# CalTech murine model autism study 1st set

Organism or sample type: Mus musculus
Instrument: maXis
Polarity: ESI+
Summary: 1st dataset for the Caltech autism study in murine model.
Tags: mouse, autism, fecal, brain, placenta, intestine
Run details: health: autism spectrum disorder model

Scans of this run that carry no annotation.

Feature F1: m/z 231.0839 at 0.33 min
strong (>30%): 231.0824
medium (5-30%): 88.0765 100.0765 116.0689 143.0217 145.0350 169.1017 172.0595 185.0388 191.0283 196.0582 205.0357 207.0203 229.1570
weak (<5%): 83.0905 113.0236 149.0721 161.0240 179.0366 185.0830 203.0300 212.1434

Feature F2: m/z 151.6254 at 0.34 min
strong (>30%): 84.0793 85.0705 89.0564 95.0499 104.0530 110.0334 114.1320 128.0090 128.0706 131.0268 134.0350 135.0316 141.1139 146.0277 147.0324 150.0004

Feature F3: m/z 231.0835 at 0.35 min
strong (>30%): 231.0840
medium (5-30%): 144.9593 150.9688 195.0609
weak (<5%): 100.9912 110.0640 114.0564 123.0447 125.0169 138.0654 144.8956 146.8949 160.0228 166.0084 179.0216 184.1133 186.0751 189.0101 189.0583 191.0345 214.0722 217.0604

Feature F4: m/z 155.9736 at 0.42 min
strong (>30%): 129.9982 132.9578 150.9699 155.9733
medium (5-30%): 80.9938 95.0869 95.9751 110.0686 110.9740 111.9856 112.0741 116.9793 129.0507 131.9751 137.0396 137.0581 137.9310 138.0527 142.9346 151.9506

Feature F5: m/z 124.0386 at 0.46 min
strong (>30%): 124.0390
medium (5-30%): 79.2214

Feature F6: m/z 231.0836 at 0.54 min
strong (>30%): 231.0844
medium (5-30%): 100.0442 100.0720 115.9812 116.0706 117.9615 127.0034 138.0615 142.9620 147.0128 162.9666 168.0630 170.9862 184.0576 185.9823 191.0046 191.0426 199.9994 204.9969 207.9917 208.9933 213.1260

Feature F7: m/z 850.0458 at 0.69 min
strong (>30%): 808.0057 809.0021 850.0422
medium (5-30%): 201.0740 212.9092 232.9202 300.9999 319.9352 384.1595 432.9873 471.9988 508.6526 509.0209 563.9635 582.2682 595.9527 610.5659 631.1787 676.0013 693.9949 809.9894 839.8750

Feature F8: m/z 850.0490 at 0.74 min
strong (>30%): 808.0009
medium (5-30%): 74.8836 208.9656 218.9665 231.0397 262.0667 293.0728 411.8593 418.1139 437.9805 447.9092 592.6977 635.9529 655.9814 675.9938 706.0974 743.1860 807.8099 809.0015 821.0494 848.0396 850.0432

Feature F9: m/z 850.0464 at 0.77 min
strong (>30%): 807.9958 850.0452
medium (5-30%): 185.9591 188.0899 245.9364 249.9371 291.1082 379.1957 442.0227 523.9573 535.5622 544.4268 583.9926 671.8312 675.9817 692.8975 693.9944 707.0889 736.0881 782.2073 790.0030 809.0158

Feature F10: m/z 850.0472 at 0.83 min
strong (>30%): 808.0027 850.0460
medium (5-30%): 179.9671 250.9088 313.0876 380.0810 451.9608 473.0045 482.0038 501.0156 516.4836 523.9459 524.7643 583.9874 675.9812 684.7640 694.3961 747.9203 808.9472 809.0051 811.0161 811.9894

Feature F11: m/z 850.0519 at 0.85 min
strong (>30%): 807.9948 850.0502
medium (5-30%): 183.9590 217.9661 220.0271 234.9409 244.9245 247.0052 248.9184 275.9305 335.0444 346.9796 389.6798 544.9650 545.9726 583.9658 675.9783 695.9816 706.9288 716.0632 787.9705 808.9839

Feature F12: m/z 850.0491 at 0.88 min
strong (>30%): 808.0023 850.0526
medium (5-30%): 137.0609 167.9290 173.9919 248.9219 267.0121 291.0255 480.9561 624.8937 675.9798 784.8806 807.6607
weak (<5%): 140.0657 227.9196 300.1135 348.9405 389.0397 428.1557 575.0729 612.8604 809.0179

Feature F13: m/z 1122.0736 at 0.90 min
strong (>30%): 201.0717 944.0018 944.9899
medium (5-30%): 190.0751 198.0478 202.0843 439.0793 448.9454 489.0570 639.7225 667.8928 700.3543 714.5580 725.0402 787.6994 835.3474 844.4344 917.0518 922.0143 945.6318 963.6971 1035.5724

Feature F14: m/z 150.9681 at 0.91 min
strong (>30%): 150.9682
medium (5-30%): 89.0587 103.9584 113.9380 122.0607 126.9989 132.0075 132.9539 133.0807

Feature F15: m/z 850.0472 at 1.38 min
strong (>30%): 808.0024 850.0494
medium (5-30%): 194.9647 234.9609 245.0223 254.9783 259.0099 266.9292 299.9314 451.9499 461.9924 467.1015 471.7299 550.4807 565.9670 644.0062 655.9627 665.7615 675.9794 679.5592 690.8387 808.9874

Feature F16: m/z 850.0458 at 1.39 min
strong (>30%): 808.0030 850.0388
medium (5-30%): 80.9445 161.0284 171.9907 173.9952 191.1019 193.0822 227.9252 245.9419 287.9684 305.1303 340.9242 417.0322 537.9570 613.3888 675.9780 676.9985 694.0137 778.4258 808.9940 832.1325

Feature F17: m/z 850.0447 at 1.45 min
strong (>30%): 808.0046 850.0564
medium (5-30%): 171.9966 248.8962 298.9181 411.9326 449.9718 460.9986 656.9780 720.4724 807.9159 809.0593 809.9944
weak (<5%): 227.9201 249.9014 299.9300 321.9440 421.9796 476.9902 583.9785 701.2277 803.3674

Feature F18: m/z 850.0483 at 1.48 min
strong (>30%): 807.9991 850.0375
medium (5-30%): 175.9860 208.9584 250.9156 296.0244 321.0489 333.1190 457.1128 463.8253 510.5425 543.9559 563.9725 597.2018 597.6826 667.4559 675.9684 676.9598 695.9985 809.0043
weak (<5%): 360.9584 421.9865

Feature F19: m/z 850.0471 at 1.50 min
strong (>30%): 808.0037 850.0415
medium (5-30%): 150.9758 193.0806 234.9686 235.9445 243.9425 277.9925 281.1080 347.1781 363.9517 494.9826 556.2759 568.5647 583.9915 588.8728 615.8941 635.9449 649.3292 695.9772 808.9786 847.2683

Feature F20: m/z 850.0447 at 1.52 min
strong (>30%): 807.9973
medium (5-30%): 173.9889 247.9343 248.9118 274.9692 277.9815 300.9145 359.9410 431.9442 433.1223 480.0115 588.2410 590.9544 619.1633 655.9693 666.5743 675.9506 808.2838 808.9686 810.0190 813.0499 850.0399

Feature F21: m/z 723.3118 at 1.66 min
strong (>30%): 120.1000 138.0577 407.1650 723.3134
medium (5-30%): 168.0639 186.0746 199.1078 217.1122 226.0823 232.0612 255.9276 255.9579 272.0526 408.1697 443.0862 541.7063 542.2318 542.7407 564.2532 604.0934 640.1118 651.1578

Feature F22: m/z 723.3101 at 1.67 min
strong (>30%): 186.0754 199.1059 541.7230 723.3102
medium (5-30%): 120.0983 139.0590 151.0849 176.0604 181.0968 351.0493 384.1857 388.1331 397.0730 407.1677 449.1816 464.1310 494.2343 571.2457 650.7780 699.2726 702.2220 720.3754

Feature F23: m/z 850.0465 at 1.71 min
strong (>30%): 675.9739 808.0045 850.0419
medium (5-30%): 126.0568 171.0582 182.1020 213.0849 249.0296 294.9961 357.9365 359.9601 451.9930 478.1370 498.0688 527.1521 563.9610 590.0004 807.1447 807.8182 809.0046 846.4347 847.6489

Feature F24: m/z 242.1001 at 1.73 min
strong (>30%): 242.1022
medium (5-30%): 114.0656 130.0486 133.0981 151.1126 158.0093 162.0627 162.0828 165.0195 170.0721 172.9796 173.9832 178.0451 182.0528 185.1130 187.0267 202.0250 214.1032 218.0420 224.0587 225.0896 225.1474

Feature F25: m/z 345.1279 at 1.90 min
strong (>30%): 315.1280 343.1968 345.1308
medium (5-30%): 125.0424 136.0718 140.0766 140.8967 167.0368 186.0815 211.1082 244.1331 259.1216 268.1261 284.1157 285.1224 299.0895 302.1206 303.1275 327.1174 329.1873 343.1239 343.1638

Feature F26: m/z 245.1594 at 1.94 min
strong (>30%): 114.0661 245.1597
medium (5-30%): 84.0781 86.0627 110.0723 115.0646 152.0655 167.1009 168.0808 176.0730 182.0595 187.0576 193.0457 193.1421 197.1283 202.0835 203.1140 214.1388 225.0628 231.0969 234.0941 238.1084

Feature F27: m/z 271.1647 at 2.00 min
strong (>30%): 271.1631
medium (5-30%): 100.0744 136.0760 252.0946
weak (<5%): 98.9759 107.0483 110.0701 116.0636 133.0377 137.0541 154.0822 157.0475 163.0576 172.0389 191.1076 209.0542 220.0507 230.1383 244.1035 249.1501 251.0861 261.1137

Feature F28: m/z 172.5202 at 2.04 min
strong (>30%): 147.0141 161.0128
medium (5-30%): 95.0596 107.0485 111.9679 112.9555 113.9665 116.0477 122.0197 126.0860 131.9746 134.0560 139.1216 148.0364 150.0340 150.9785 153.9763 156.0214 162.0324 162.0557 169.0209 170.0176

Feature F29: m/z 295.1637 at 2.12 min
strong (>30%): 107.0504 295.1625
medium (5-30%): 96.0433 105.0716 111.0434 120.0771 136.0751 139.1031 143.0948 147.1134 148.0428 170.0282 175.9940 180.1225 182.0778 188.1045 207.1009 208.1674 236.1296 249.0884 253.0648 293.1566

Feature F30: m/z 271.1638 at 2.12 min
strong (>30%): 271.1645
medium (5-30%): 115.0371 116.0679 136.1009 165.0951 166.9186 174.9702 187.0309 188.1283 190.9927 205.0970 216.1216 218.1279 221.0338 223.1532 226.0503 226.7889 228.0399 230.0379 240.0992 258.0488 269.1436
